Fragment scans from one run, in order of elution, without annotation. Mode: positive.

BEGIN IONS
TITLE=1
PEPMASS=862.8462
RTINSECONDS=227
442.9278 999
441.9585 241
440.9088 180
443.9160 110
443.1960 31
END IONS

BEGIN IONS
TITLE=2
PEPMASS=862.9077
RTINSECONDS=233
442.9661 999
825.1748 945
755.6782 822
655.0276 790
742.9280 706
454.9594 695
531.9695 545
622.2443 479
533.8793 446
763.1155 429
750.0223 425
759.5841 410
845.2813 404
440.9601 395
458.8034 370
530.9595 354
657.7091 319
823.9284 288
800.9901 276
439.8029 273
784.6486 259
549.1475 257
761.0840 255
844.2026 254
616.1156 250
470.9301 234
532.9844 234
819.1152 234
650.9295 227
840.1473 227
622.0222 225
591.3967 207
818.3967 184
825.3583 178
444.0245 168
801.4586 159
END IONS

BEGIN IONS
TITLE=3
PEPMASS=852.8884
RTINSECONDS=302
706.4028 999
707.3882 646
398.1504 240
708.3409 175
399.1595 102
708.5333 44
380.1412 44
850.6055 39
706.6794 38
560.2484 34
709.3274 32
707.7220 29
END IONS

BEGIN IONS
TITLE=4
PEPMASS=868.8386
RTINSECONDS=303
706.3380 999
722.3926 673
398.1266 495
723.4210 431
707.3563 274
850.4431 265
851.4557 192
399.2075 128
708.3629 128
707.5153 92
849.1161 46
398.4355 43
549.2407 42
556.2454 40
850.1830 38
724.2925 38
395.1468 35
838.9952 34
725.2703 33
560.1781 33
852.1479 33
523.9598 32
776.3968 31
466.0225 31
380.0520 30
400.1235 27
645.2580 26
849.7712 26
637.3989 24
641.9310 24
809.1476 22
843.6168 22
504.1468 22
304.9590 22
662.5840 21
277.2720 21
END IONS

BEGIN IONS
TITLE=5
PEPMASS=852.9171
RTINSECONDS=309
706.3797 999
707.3911 679
398.1413 238
708.3646 218
399.1506 113
706.5784 99
380.0730 36
709.4030 27
400.1050 22
850.6279 21
END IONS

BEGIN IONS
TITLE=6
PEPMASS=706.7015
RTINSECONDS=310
560.2527 999
398.1420 412
561.2393 334
399.1100 138
562.2084 72
380.0700 46
393.7099 21
END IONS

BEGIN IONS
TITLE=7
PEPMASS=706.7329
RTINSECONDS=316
560.2568 999
398.2670 445
561.0873 170
364.2094 157
561.3683 132
686.9598 124
360.8972 114
590.2409 112
567.9598 108
648.0889 104
689.4380 102
632.0531 82
471.3653 81
571.1466 79
366.2087 75
691.2090 68
399.1604 58
562.2515 55
560.6064 47
646.8981 40
547.9626 31
436.9263 26
572.1158 24
657.1768 23
675.2044 22
END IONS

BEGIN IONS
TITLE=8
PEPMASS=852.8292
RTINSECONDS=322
706.4585 999
707.3294 603
398.1316 314
767.3973 162
708.4011 123
582.3666 105
805.2410 78
763.4327 75
791.4910 67
522.0039 66
629.1161 64
707.5777 60
692.2409 59
815.1757 52
764.3063 51
560.4905 49
705.3746 45
834.5216 43
598.0536 43
667.9296 42
356.8046 42
412.7476 41
492.6800 39
715.1166 38
398.9955 37
784.3039 37
624.0217 37
669.1149 36
833.8663 35
834.0843 34
399.2155 33
654.9780 30
448.8656 29
774.0659 28
682.0215 28
837.5528 27
END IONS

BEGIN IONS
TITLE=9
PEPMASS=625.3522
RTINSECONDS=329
487.9473 999
461.9488 225
488.9220 153
363.8243 116
460.0088 81
322.9119 75
489.8398 61
489.3226 61
339.0238 59
462.8656 51
306.9905 51
492.8659 48
501.1468 47
518.1158 43
350.8343 41
382.0533 40
349.0842 40
483.7101 33
380.8655 29
461.0172 28
363.9153 27
555.2087 24
229.0529 23
200.9903 22
544.1147 21
END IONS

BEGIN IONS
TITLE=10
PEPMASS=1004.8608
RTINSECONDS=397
986.5259 999
987.4324 862
969.4486 366
988.4512 351
970.4357 168
951.4612 165
968.4865 137
959.4918 114
952.4442 107
792.2477 105
913.4918 99
941.4725 94
843.4293 67
989.4072 64
960.5024 62
942.5029 62
958.5590 60
931.5381 54
971.4728 52
987.6350 45
933.4266 44
861.4554 43
914.5081 42
895.4769 41
976.5394 40
924.4672 36
808.4522 35
903.5356 34
790.4454 33
977.5347 32
940.5228 31
844.3735 30
514.2596 30
592.1583 29
793.2199 29
699.3040 28
END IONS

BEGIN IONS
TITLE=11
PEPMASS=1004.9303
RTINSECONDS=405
986.4653 999
987.4919 783
969.4357 273
952.4479 160
951.4004 138
970.4858 135
959.4213 133
988.3950 128
913.4072 112
592.1104 108
968.2784 107
987.0238 86
971.5219 83
989.3946 81
976.4925 80
793.1905 74
885.4060 71
914.4263 68
792.2533 66
933.3574 66
931.3156 65
862.2407 62
663.1912 59
881.4269 58
941.4535 57
880.2739 54
861.4116 50
961.5546 50
968.4253 50
923.4870 50
700.2412 49
655.1780 48
775.1098 47
567.9883 46
546.3967 44
514.1926 43
END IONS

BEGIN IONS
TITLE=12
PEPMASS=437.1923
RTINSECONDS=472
302.9044 999
406.9531 131
303.8555 130
407.9819 69
376.8822 45
243.1148 44
228.8340 39
328.9279 38
168.9259 30
END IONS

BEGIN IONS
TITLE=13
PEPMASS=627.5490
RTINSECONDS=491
610.2538 999
609.2516 270
611.2356 265
592.2492 222
593.1751 106
574.1870 47
612.2758 42
427.0128 34
591.0139 27
591.2519 24
509.1467 20
END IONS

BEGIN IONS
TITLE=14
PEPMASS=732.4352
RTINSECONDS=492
318.1409 999
716.0029 292
579.8382 222
651.4283 195
436.9427 169
683.4597 146
715.2618 145
318.9596 138
653.1597 135
300.0530 132
593.0540 130
569.1781 127
696.0529 108
363.1375 91
563.0239 90
660.9907 85
484.9906 78
496.9902 74
580.9903 74
648.3657 74
264.9897 72
576.3969 72
495.1463 65
555.1778 61
672.9907 60
713.4912 58
455.9902 57
238.8956 57
239.7714 56
382.4279 56
592.2100 55
470.9288 54
691.3660 54
559.0854 51
713.1163 50
216.8964 49
END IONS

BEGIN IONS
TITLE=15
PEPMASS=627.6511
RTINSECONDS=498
610.1483 999
610.3180 764
420.0530 492
609.2777 423
592.2064 415
582.3655 384
335.1781 372
282.9595 291
612.8654 265
568.1700 264
381.0530 218
600.4591 210
523.1158 207
387.0221 199
357.0217 198
593.2808 195
567.3033 193
611.4297 190
473.7724 171
612.3041 136
591.1466 132
564.3028 127
329.9906 127
510.0850 121
256.8972 121
486.1161 115
197.9576 100
396.8959 82
530.8649 72
408.1769 59
252.2081 56
448.2036 40
526.1103 38
611.1426 37
576.4238 34
384.9483 24
END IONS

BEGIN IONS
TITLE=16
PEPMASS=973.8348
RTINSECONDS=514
943.5200 999
944.5869 529
843.4521 403
861.4868 346
945.5712 192
956.5359 177
844.4391 174
862.4756 173
955.5116 171
845.4821 138
925.4689 115
863.6293 70
955.7045 51
670.2350 48
777.1782 44
663.2076 43
926.4995 41
661.1731 36
935.8038 36
679.0834 36
661.8790 33
370.8643 32
664.3031 31
660.2347 31
909.3840 30
444.9918 29
658.8697 29
971.5073 28
635.3893 27
815.5563 26
678.3048 26
701.4451 24
784.3660 24
814.6141 24
661.5703 24
662.3052 24
END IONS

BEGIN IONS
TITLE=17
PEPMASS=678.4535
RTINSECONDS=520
366.9456 999
660.3304 850
365.9086 648
349.9015 455
661.2493 419
506.8696 414
368.9611 217
567.0984 215
659.2130 199
595.3147 194
465.8664 193
659.7994 182
229.1106 182
330.8932 180
348.8778 176
347.8685 174
642.3971 174
507.8433 154
322.9282 141
568.1359 140
617.0370 132
447.0218 129
566.6780 124
365.0251 121
653.3102 120
525.0530 112
350.9595 108
329.9279 107
424.1466 104
596.2124 96
641.3342 95
384.7408 92
635.1160 90
402.2220 89
617.4625 85
368.0515 84
END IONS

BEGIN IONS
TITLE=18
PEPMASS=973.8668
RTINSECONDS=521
943.5726 999
843.4594 459
944.5642 392
955.4232 363
734.2270 336
861.4185 314
844.3712 312
956.3662 186
956.5698 181
845.3331 173
545.0844 162
790.2474 158
413.0844 150
862.4000 147
770.3656 137
890.2708 135
445.1155 133
836.3028 124
645.2261 117
777.4592 116
791.2721 114
937.3246 113
919.4282 113
903.3041 113
887.5223 112
646.2769 110
862.0560 106
377.8344 105
921.3035 105
894.5357 103
846.4592 96
800.5228 90
816.3983 85
396.8967 84
551.9903 82
685.3385 80
END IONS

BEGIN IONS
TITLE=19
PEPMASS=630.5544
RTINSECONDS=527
586.2733 999
587.2853 358
612.2281 243
568.1855 238
613.1835 191
595.2100 130
569.2900 100
588.1851 48
568.3497 45
611.2815 41
586.8990 41
613.4388 23
614.2620 21
END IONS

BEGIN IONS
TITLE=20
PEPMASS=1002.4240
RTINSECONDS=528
972.4664 999
973.4812 511
984.4587 430
970.5720 372
872.3943 292
971.5180 225
713.2195 219
873.3547 200
974.4291 193
985.3802 181
542.1859 171
890.3423 169
712.2604 138
891.3966 128
982.6121 114
1000.5325 107
489.0652 105
983.4521 100
745.4820 99
715.0096 94
871.3876 93
711.2591 78
715.3318 74
870.4156 72
491.9872 72
344.9545 72
940.2281 71
364.8694 69
618.3030 67
956.8624 66
855.4731 66
940.6282 65
714.1465 64
874.3549 63
522.1060 61
561.1876 61
END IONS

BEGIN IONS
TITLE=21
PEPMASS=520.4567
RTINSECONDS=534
183.9799 999
502.2061 756
503.2105 212
504.1358 77
184.9820 74
431.9609 32
437.9166 26
461.1157 23
357.0843 20
END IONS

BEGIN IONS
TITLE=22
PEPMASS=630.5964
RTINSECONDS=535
317.9983 999
611.2799 589
365.2623 567
318.1512 517
365.6863 500
334.8857 421
386.7537 419
593.2795 391
332.9968 388
613.2822 375
612.4233 325
611.0546 301
347.3440 219
334.0499 213
385.8880 194
353.8494 167
336.2263 159
614.3577 153
594.2684 135
434.9466 134
586.3506 134
529.1592 129
365.8956 127
582.9594 125
317.1499 122
600.3034 120
585.2661 119
364.0894 117
336.0427 117
612.1872 116
284.8555 115
447.9905 112
530.9283 112
463.8659 109
366.8700 105
610.4113 105
END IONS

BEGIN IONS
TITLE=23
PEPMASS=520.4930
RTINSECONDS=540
502.1417 999
503.1785 307
183.9257 269
504.1718 58
END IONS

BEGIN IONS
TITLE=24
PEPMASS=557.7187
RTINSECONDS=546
279.0057 999
539.3176 872
522.3361 833
521.3087 614
409.2766 372
401.1320 340
371.2408 306
540.2499 305
281.8968 300
395.0529 271
355.0581 257
325.3356 249
411.3047 247
201.0239 225
224.0531 219
473.2957 218
356.9904 215
237.0530 214
372.1466 208
503.3849 202
423.0574 196
337.0844 195
330.9594 194
455.8972 194
434.0771 190
446.3030 188
277.0378 175
380.9690 164
206.1784 157
253.1315 155
492.3340 155
175.0197 154
511.1164 153
437.0645 149
460.2718 147
210.9624 141
END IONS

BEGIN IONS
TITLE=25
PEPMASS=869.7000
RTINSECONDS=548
850.3870 999
852.2501 777
851.3446 714
604.1016 633
809.4020 575
833.1157 554
852.6856 533
779.8344 524
638.2762 454
605.2494 452
807.3528 443
825.4102 394
616.3355 381
810.5888 355
666.1781 353
849.4927 344
412.9301 334
698.1243 332
651.1470 307
784.4398 301
726.1801 297
311.8664 290
840.6442 283
612.3344 279
524.9914 271
838.4606 268
714.4278 267
419.8654 266
703.1022 257
671.1469 254
791.2152 246
742.1794 241
853.5220 234
853.0298 222
561.5532 220
849.9932 219
END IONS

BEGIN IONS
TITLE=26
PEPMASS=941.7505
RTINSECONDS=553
811.5176 999
812.5488 419
923.5678 360
924.5251 278
829.5106 257
741.3082 188
323.0632 177
905.2147 137
922.5080 133
806.0844 126
922.2894 121
913.3618 120
671.5854 107
610.2092 106
720.3340 106
831.9921 102
323.8901 99
772.1785 88
923.7317 88
795.5245 87
675.2077 86
925.5994 83
877.3032 82
324.9657 81
785.0241 80
630.1769 79
813.4986 78
393.8656 77
754.2905 77
860.3979 76
877.5573 75
924.0324 73
792.1465 72
637.1468 71
909.4918 70
516.1158 69
END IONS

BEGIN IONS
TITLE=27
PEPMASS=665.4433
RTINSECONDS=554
649.3773 999
637.1176 913
647.1359 797
642.0844 758
629.2219 725
628.2260 723
646.8893 658
334.8654 649
478.2096 598
427.9950 590
620.0626 579
451.8975 525
583.1186 499
553.0222 486
622.1160 483
318.1527 480
606.3036 445
350.0224 436
584.9286 435
552.1604 404
582.8031 380
646.1655 363
425.8666 363
631.1470 342
350.9287 325
559.3040 261
608.3661 234
536.9600 222
572.9288 208
287.8967 207
218.8345 204
531.9854 202
648.3110 187
562.6362 167
648.0915 154
431.0210 150
END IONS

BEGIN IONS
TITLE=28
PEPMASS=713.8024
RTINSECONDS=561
641.2233 999
507.1360 694
462.9619 685
601.1674 593
299.0221 461
286.8983 434
391.9549 419
303.1088 412
655.2107 409
314.8661 407
270.9260 384
694.2051 379
272.9993 327
541.2103 324
669.1517 307
420.1158 287
242.9380 286
330.9215 273
655.5585 267
696.0560 263
389.0421 248
390.9980 245
390.1158 244
602.0219 235
631.4534 222
635.1039 216
695.4854 213
318.0533 213
479.0708 208
287.0725 207
374.8129 204
435.0096 203
632.0850 192
227.0535 189
393.7139 185
386.8345 183
END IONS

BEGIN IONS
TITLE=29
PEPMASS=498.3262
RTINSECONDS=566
480.1838 999
478.0989 590
481.1858 350
479.2122 223
183.9066 155
235.9817 150
478.2671 97
482.0851 47
368.8352 41
396.8653 29
436.2092 27
218.8652 25
381.0847 24
398.3656 21
END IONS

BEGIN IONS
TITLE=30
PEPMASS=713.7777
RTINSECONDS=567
641.2601 999
375.0059 714
695.2542 679
697.3765 651
682.9598 587
519.9608 566
462.9746 559
655.3693 559
648.9910 556
434.9594 520
432.0842 450
694.3058 439
609.4282 426
479.1049 402
680.2116 402
695.5504 400
686.3343 394
504.1783 387
637.2731 378
628.0853 366
684.1471 358
472.9905 333
703.3348 330
702.3660 320
639.3076 310
647.5165 305
653.6816 298
331.0794 297
652.8526 280
662.8665 275
376.1159 274
642.0845 273
559.3345 270
428.1155 262
585.3032 257
345.9593 250
END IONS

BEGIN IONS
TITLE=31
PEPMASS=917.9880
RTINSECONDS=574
787.5555 999
788.5104 710
899.5809 557
900.5765 336
789.5070 301
805.5590 254
806.5110 168
901.5714 91
453.0443 89
324.0246 81
661.3285 79
323.0544 76
769.4894 72
577.2917 69
770.4436 59
679.3669 48
435.0320 47
790.5416 46
662.2333 45
915.5160 34
578.2783 32
689.4548 30
881.6412 30
786.5654 30
594.2241 24
305.0416 22
887.4959 22
454.0008 22
341.1538 20
END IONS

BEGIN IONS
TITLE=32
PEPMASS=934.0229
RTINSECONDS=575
803.5031 999
915.5872 646
804.5117 616
577.2946 475
916.5724 408
821.5116 356
338.9799 282
805.4734 264
578.2826 213
353.1080 149
785.4604 140
357.0154 129
321.9814 110
786.5434 109
822.5444 103
917.6074 79
323.9915 76
453.0109 67
914.4481 65
435.0121 64
897.5341 63
466.2775 61
321.0060 60
788.6082 59
339.0887 55
418.8893 49
447.1749 49
340.0602 47
469.0465 47
898.5500 46
823.4190 46
323.0205 46
903.4568 45
594.4050 42
418.0380 37
747.2095 36
END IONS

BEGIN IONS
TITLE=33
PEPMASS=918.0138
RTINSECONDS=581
787.4854 999
788.4814 949
899.6381 592
900.4802 413
805.4498 359
789.4517 337
661.2773 253
595.4252 221
887.5461 215
806.5297 172
453.0945 167
881.6476 129
882.5716 128
881.4641 112
434.9583 112
341.0261 108
798.3344 104
900.6270 103
679.2508 103
787.1503 98
885.4283 97
805.6109 94
870.2033 92
323.9951 85
844.3569 83
770.5072 80
759.1608 80
870.5176 79
881.1348 77
888.4750 73
834.3990 73
789.6472 72
769.5704 67
643.2446 66
354.2565 66
898.4581 66
END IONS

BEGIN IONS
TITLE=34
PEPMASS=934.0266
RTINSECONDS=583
915.5294 999
803.5037 889
804.4775 646
916.5017 564
821.4841 458
577.3265 281
339.0421 259
822.4504 234
578.2570 214
787.4722 207
914.3871 189
353.1176 180
479.8974 149
611.3799 143
612.3475 142
691.3984 136
805.4642 135
610.3416 130
418.8958 120
917.4973 115
655.3560 107
916.6859 104
794.5843 104
504.0218 100
531.1035 99
772.1791 98
656.1715 97
923.3032 96
903.5278 94
805.7604 91
899.5161 91
321.9166 83
674.6158 82
545.9907 80
908.2719 80
788.4775 79
END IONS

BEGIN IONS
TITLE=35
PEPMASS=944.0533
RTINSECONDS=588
813.5856 999
814.5055 715
925.6076 611
926.6010 311
815.4966 215
831.5302 203
832.5336 143
927.6182 121
323.0565 110
661.2750 85
453.1235 82
795.6160 78
796.5746 66
324.0158 65
913.5535 63
435.0376 60
603.3190 55
833.5336 49
816.5167 48
492.2697 35
662.3007 28
908.6337 26
341.0156 22
END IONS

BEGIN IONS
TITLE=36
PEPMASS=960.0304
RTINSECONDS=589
829.4725 999
941.6293 661
603.2605 490
942.5322 348
830.4684 342
338.9883 282
847.5980 251
812.5335 193
831.5528 183
604.3278 163
943.5871 163
848.4980 138
320.9802 131
849.5558 125
379.1438 116
830.6158 103
930.6444 97
811.5356 92
924.5153 92
605.2635 80
387.9289 76
548.1105 76
380.0657 73
417.9507 72
452.9804 69
940.5181 69
468.9625 65
491.2238 64
588.4019 60
877.0177 59
340.0228 58
323.9873 57
621.3348 56
530.1306 53
929.6425 52
361.1217 51
END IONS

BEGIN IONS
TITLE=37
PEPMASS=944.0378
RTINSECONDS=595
814.5403 999
813.5500 941
925.5931 819
926.6104 307
831.6170 297
815.5275 289
927.6110 245
323.0254 202
927.2936 179
633.0963 163
913.6910 160
796.5018 153
816.4730 140
861.0474 122
454.1059 121
621.2978 111
906.4923 101
453.0471 98
783.4760 95
812.4361 94
859.5827 93
324.0499 90
832.5632 82
379.1706 82
382.9280 81
610.3516 80
417.0267 80
512.0498 76
404.9832 74
647.9033 74
862.1526 70
816.9333 70
942.4675 66
890.4833 65
325.1465 64
855.2432 64
END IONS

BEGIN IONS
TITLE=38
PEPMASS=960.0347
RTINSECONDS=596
829.4968 999
942.5898 642
941.5620 520
847.5625 464
831.5195 394
830.4904 373
603.2950 339
811.4648 328
878.4248 290
613.0972 288
880.6206 180
877.0547 169
848.5534 166
925.3790 161
787.5087 160
651.2147 160
860.5142 157
898.3068 137
742.1784 131
943.4424 127
323.1254 121
871.7437 120
922.4155 118
586.3340 114
813.5848 108
859.6517 108
900.3972 102
924.3394 102
731.7106 102
637.1475 100
405.0531 100
896.3925 95
926.4594 94
834.3685 94
569.2721 93
341.0195 90
END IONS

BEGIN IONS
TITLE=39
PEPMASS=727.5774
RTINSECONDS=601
641.2069 999
463.1389 721
601.1625 597
642.2971 501
286.9622 422
374.9404 405
506.9955 338
390.9851 227
478.9840 215
346.9883 212
655.2197 202
463.9669 177
645.2552 157
602.2097 152
330.9966 136
418.8829 131
620.1782 122
315.0202 119
644.3740 117
395.0980 116
270.9760 116
708.2361 105
465.1006 102
643.1645 97
256.9573 95
507.9907 88
509.3533 86
568.0533 84
434.9584 83
666.2719 79
354.8030 77
647.2631 74
480.0144 72
493.0532 71
409.8658 71
553.2095 69
END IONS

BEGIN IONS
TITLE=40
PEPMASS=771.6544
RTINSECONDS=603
685.2880 999
419.0622 454
507.0752 441
686.3109 368
646.2192 206
752.4319 195
724.1178 187
688.2733 182
331.1163 169
300.9131 166
315.0446 164
481.1155 146
690.2068 146
508.1471 133
610.0292 122
711.4265 114
213.8034 114
489.0847 106
657.4283 106
753.1718 104
700.3175 102
625.2119 99
434.9908 99
643.3029 93
712.3701 92
346.8351 92
374.9850 91
547.1155 91
712.1647 88
590.5847 86
710.3705 86
259.9909 85
646.4700 85
479.1193 83
347.9595 83
754.2100 82
END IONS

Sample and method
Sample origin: Fungi
MS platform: amaZon X
Preparation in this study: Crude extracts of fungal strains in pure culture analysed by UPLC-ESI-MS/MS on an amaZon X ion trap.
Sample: material: crude extract of pure fungal culture; setting: root endosphere isolate; method: UPLC-ESI-MS/MS, amaZon X
Title: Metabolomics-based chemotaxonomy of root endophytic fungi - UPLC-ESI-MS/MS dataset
